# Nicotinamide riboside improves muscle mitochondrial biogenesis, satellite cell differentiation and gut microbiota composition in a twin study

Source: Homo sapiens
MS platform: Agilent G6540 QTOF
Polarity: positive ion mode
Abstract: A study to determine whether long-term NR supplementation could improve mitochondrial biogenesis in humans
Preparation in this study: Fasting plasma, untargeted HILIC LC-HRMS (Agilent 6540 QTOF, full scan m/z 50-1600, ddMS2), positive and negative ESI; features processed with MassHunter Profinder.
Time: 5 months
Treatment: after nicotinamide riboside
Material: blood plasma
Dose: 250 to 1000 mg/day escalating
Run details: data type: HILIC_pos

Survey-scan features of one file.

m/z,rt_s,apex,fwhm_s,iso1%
157.170,541,4.0e2,10,-
226.158,541,5.7e2,16,-
162.126,541,5.6e2,6,-
380.339,541,5.3e2,7,-
294.206,541,4.0e2,4,-
512.416,542,6.5e2,29,-
112.039,542,5.6e2,25,-
428.338,543,4.7e2,5,-
483.407,543,3.9e2,20,-
340.351,544,4.2e2,21,-
257.222,544,3.8e2,5,-
310.312,544,5.3e2,6,-
114.055,545,3.8e2,2,-
276.195,546,9.3e2,4,-
208.134,546,8.5e2,25,-
664.457,546,7.9e2,70,-
419.314,546,4.2e2,24,-
284.295,547,7.1e2,25,-
272.231,548,4.1e2,15,-
239.148,548,4.1e2,14,-
235.095,548,3.9e2,6,-
244.191,549,9.6e2,20,-
537.535,549,6.6e2,29,-
123.055,549,6.1e2,7,-
565.565,549,4.1e2,16,-
243.288,549,5.7e2,8,-
393.291,549,4.1e2,4,-
384.351,550,6.0e2,4,-
537.531,550,4.5e2,5,-
157.172,550,4.1e2,9,-
275.936,550,3.7e2,5,-
310.310,551,7.1e2,30,-
439.379,551,4.1e2,9,-
227.175,551,6.3e2,10,-
146.080,551,4.3e2,4,-
177.957,551,4.1e2,2,-
350.326,552,8.1e2,32,-
380.337,552,6.0e2,18,-
235.091,552,6.5e2,9,-
193.973,552,5.2e2,7,-
279.160,553,6.5e2,5,-
199.130,553,6.3e2,6,-
395.355,553,3.8e2,20,-
136.931,555,4.6e2,17,-
178.123,555,4.0e2,9,-
114.091,556,4.6e2,5,-
675.676,557,4.1e2,23,-
452.395,557,7.1e2,27,-
226.159,558,5.5e2,4,-
112.039,559,5.1e2,16,-
526.430,560,1.1e3,4,-
150.128,561,5.5e2,7,-
556.441,562,5.9e2,34,-
424.362,562,6.3e2,21,-
237.232,562,4.5e2,13,-
229.199,562,4.1e2,21,-
132.101,563,9.1e2,18,-
289.292,563,4.4e2,6,-
419.317,563,4.2e2,8,-
239.147,563,3.8e2,6,-
364.340,564,5.0e2,5,-
211.088,565,4.8e2,10,-
242.221,565,4.1e2,6,-
90.935,565,3.9e2,5,-
600.467,565,3.9e2,6,-
226.156,566,5.5e2,12,-
235.093,566,4.3e2,14,-
526.436,566,8.4e2,6,-
177.958,566,6.7e2,4,-
129.103,566,6.0e2,4,-
226.180,566,5.7e2,12,-
225.131,567,7.6e2,31,-
199.127,567,7.3e2,7,-
395.167,567,4.2e2,16,-
137.071,568,5.4e2,27,-
675.676,568,4.7e2,40,-
380.335,568,4.2e2,4,-
103.050,569,5.0e2,9,-
141.958,570,1.1e3,13,-
195.185,570,6.1e2,29,-
157.133,570,4.3e2,5,-
193.140,570,4.8e2,8,-
162.128,570,4.8e2,12,-
211.087,570,4.3e2,6,-
336.325,571,7.0e2,25,-
288.293,573,8.3e2,6,-
428.336,573,6.3e2,5,-
129.101,573,5.8e2,11,-
393.287,573,5.4e2,4,-
364.340,573,3.9e2,3,-
239.149,574,5.2e2,8,-
310.313,574,8.3e2,7,-
556.440,575,3.9e2,6,-
147.055,575,3.8e2,4,-
229.197,576,4.2e2,7,-
393.292,576,4.6e2,4,-
369.383,576,4.4e2,33,-
218.984,577,6.1e2,4,-
123.055,577,4.9e2,14,-
243.287,577,4.8e2,16,-
468.391,578,4.9e2,15,-
203.064,579,4.7e2,12,-
272.233,579,4.0e2,7,-
227.169,579,4.8e2,7,-
114.091,579,4.8e2,9,-
350.325,580,5.6e2,22,-
199.132,580,5.3e2,5,-
364.336,581,4.7e2,15,-
439.383,581,3.8e2,4,-
229.200,581,5.8e2,31,-
413.267,581,5.7e2,7,-
428.335,581,5.3e2,9,-
235.000,582,6.6e2,10,-
226.159,582,4.2e2,8,-
227.174,582,6.9e2,4,-
218.982,582,6.2e2,7,-
512.416,582,5.5e2,38,-
284.294,582,5.2e2,12,-
322.286,583,4.0e2,13,-
222.113,584,1.2e3,13,-
312.361,584,7.0e2,10,-
251.185,584,5.0e2,9,-
223.217,584,4.7e2,6,-
279.160,584,6.5e2,14,-
540.447,584,4.6e2,29,-
358.367,584,4.1e2,30,-
708.508,585,6.6e2,20,-
408.368,585,5.5e2,20,-
226.180,586,4.5e2,7,-
145.985,587,5.2e2,11,-
111.091,587,3.8e2,13,-
336.320,587,6.4e2,15,-
124.039,587,4.2e2,10,-
199.132,588,8.9e2,12,-
496.422,588,6.5e2,4,-
143.117,588,5.8e2,2,-
229.196,588,4.4e2,7,-
537.537,588,5.9e2,26,-
157.171,588,4.9e2,4,-
239.081,588,4.6e2,9,-
556.441,589,4.7e2,12,-
395.167,589,4.3e2,16,-
393.293,590,4.9e2,13,-
139.048,590,4.3e2,4,-
281.197,590,4.1e2,6,-
438.347,590,3.8e2,6,-
284.294,590,4.0e2,9,-
195.186,591,5.6e2,5,-
239.083,591,4.5e2,7,-
235.000,592,5.4e2,16,-
364.341,592,4.9e2,10,-
143.117,593,4.4e2,9,-
565.565,593,3.7e2,6,-
214.251,593,4.8e2,5,-
146.077,594,4.2e2,5,-
316.322,595,4.5e2,9,-
148.112,595,4.4e2,7,-
309.228,595,4.1e2,7,-
295.208,595,4.1e2,6,-
658.508,595,3.8e2,5,-
372.344,596,4.4e2,6,-
177.958,596,3.8e2,5,-
129.102,596,7.4e2,5,-
226.162,596,6.0e2,8,-
243.288,597,5.0e2,2,-
924.018,598,3.8e2,6,-
222.113,599,1.1e3,21,-
237.169,599,6.5e2,13,-
273.255,599,4.2e2,15,-
124.040,599,4.2e2,4,-
419.313,599,4.1e2,10,-
182.139,600,3.9e2,5,-
177.956,601,4.7e2,9,-
147.054,601,4.0e2,4,-
393.289,601,3.9e2,10,-
84.959,601,3.9e2,7,-
214.252,601,3.7e2,10,-
310.310,602,6.2e2,8,-
203.064,602,5.9e2,7,-
336.325,602,5.7e2,13,-
272.231,603,5.6e2,5,-
223.153,603,6.8e2,11,-
708.512,604,4.0e2,5,-
111.056,604,8.0e2,9,-
279.161,604,5.0e2,6,-
211.085,604,4.8e2,10,-
325.201,604,4.5e2,11,-
123.083,605,5.8e2,7,-
109.076,606,1.3e3,18,-
227.175,606,5.6e2,10,-
155.082,606,5.4e2,13,-
182.985,606,1.3e3,41,-
312.363,606,5.9e2,12,-
212.149,607,7.8e2,6,-
103.050,607,7.2e2,5,-
322.284,607,5.3e2,3,-
408.368,607,4.3e2,27,-
193.929,609,4.6e2,7,-
437.346,609,1.1e3,37,-
256.174,609,4.4e2,6,-
